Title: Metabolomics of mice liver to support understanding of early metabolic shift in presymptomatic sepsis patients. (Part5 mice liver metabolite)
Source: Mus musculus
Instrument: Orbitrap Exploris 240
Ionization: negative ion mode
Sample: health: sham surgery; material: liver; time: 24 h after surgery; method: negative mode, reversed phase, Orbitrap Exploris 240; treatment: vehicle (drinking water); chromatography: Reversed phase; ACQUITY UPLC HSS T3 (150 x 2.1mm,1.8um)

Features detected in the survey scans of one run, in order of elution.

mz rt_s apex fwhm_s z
610.810 864 4.5e4 26 -
419.240 864 4.2e4 7 -
454.135 864 1.5e5 15 1
304.915 864 5.4e4 9 -
487.170 865 7.4e4 15 -
444.106 865 7.1e4 18 -
175.961 865 5.1e4 6 -
503.156 865 5.0e4 16 -
357.922 865 4.8e4 59 -
425.170 866 2.2e5 10 1
464.164 866 2.2e5 13 1
460.213 866 1.9e5 13 1
383.190 866 1.4e5 8 1
402.164 866 1.2e5 13 1
470.198 866 8.4e4 9 -
473.191 866 7.1e4 10 -
633.167 866 7.1e4 8 -
300.920 866 6.4e4 19 -
440.156 866 6.1e4 15 -
446.103 866 5.4e4 16 -
410.197 866 4.9e4 4 -
538.186 866 4.3e4 7 -
624.754 866 4.2e4 22 -
712.459 866 5.5e4 11 -
452.181 866 4.8e4 8 -
501.155 866 4.3e4 10 -
445.239 867 7.3e4 12 -
565.097 867 4.3e4 9 -
456.132 868 9.9e4 14 -
172.830 868 4.5e4 10 -
349.903 868 4.4e4 6 -
463.162 869 4.3e4 6 -
384.874 871 5.6e4 28 -
134.895 872 1.3e5 3 -
235.827 872 6.3e4 7 -
175.962 872 5.9e4 19 -
142.929 872 4.9e4 22 -
199.851 872 4.7e4 5 -
176.949 873 4.7e4 54 -
462.878 876 5.7e4 3 -
199.887 877 5.3e4 13 -
327.831 879 5.4e4 33 -
102.934 883 8.3e4 10 -
527.808 883 5.4e4 5 -
619.767 889 4.9e4 14 -
162.934 896 4.6e4 10 -
